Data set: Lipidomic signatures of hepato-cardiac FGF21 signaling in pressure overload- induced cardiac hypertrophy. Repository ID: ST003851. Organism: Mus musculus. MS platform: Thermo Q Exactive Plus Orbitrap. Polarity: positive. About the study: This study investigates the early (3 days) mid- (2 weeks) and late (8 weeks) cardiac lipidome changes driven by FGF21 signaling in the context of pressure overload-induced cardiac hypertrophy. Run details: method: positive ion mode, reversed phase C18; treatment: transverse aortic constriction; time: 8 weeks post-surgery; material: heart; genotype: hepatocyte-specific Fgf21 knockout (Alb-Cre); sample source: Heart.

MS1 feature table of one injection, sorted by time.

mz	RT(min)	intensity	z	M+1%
320.2808	0.12	3.4e5	-	-
228.1497	0.19	3.6e5	-	-
210.1238	0.25	3.1e5	-	-
228.1344	0.38	3.2e5	-	-
259.1653	0.44	3.8e5	-	-
188.1647	0.44	3.6e5	-	-
193.1531	0.44	3.4e5	-	-
816.7203	0.60	4.8e5	-	-
170.0664	0.63	8.6e5	-	-
245.1942	0.63	3.7e5	-	-
184.0822	0.66	9.3e5	-	-
209.2014	0.66	3.9e5	-	-
293.1971	0.66	3.8e5	-	-
307.2491	0.69	4.1e5	-	-
213.1962	0.76	3.5e5	-	-
348.3260	0.79	9.8e5	-	-
285.1808	0.79	4.3e5	-	-
293.1859	0.79	3.3e5	-	-
170.1371	0.82	3.4e5	-	-
253.2103	0.86	3.7e5	-	-
202.1803	0.86	3.2e5	-	-
281.2222	0.88	3.9e5	-	-
275.1754	0.88	3.6e5	-	-
159.1211	0.88	3.4e5	-	-
285.2365	0.88	3.3e5	-	-
557.3990	0.91	4.8e5	-	-
178.1076	0.94	3.6e5	-	-
320.2445	0.98	3.8e5	-	-
238.1074	1.01	4.0e5	-	-
265.2101	1.04	5.6e5	-	-
275.1866	1.04	4.0e5	-	-
317.2336	1.04	3.8e5	-	-
180.1578	1.14	3.9e5	-	-
285.3344	1.17	5.7e5	-	-
162.1114	1.20	5.5e5	-	-
193.0973	1.20	3.2e5	-	-
158.0965	1.23	4.0e5	-	-
221.2014	1.33	3.3e5	-	-
170.1371	1.33	3.2e5	-	-
152.0708	1.36	3.5e5	-	-
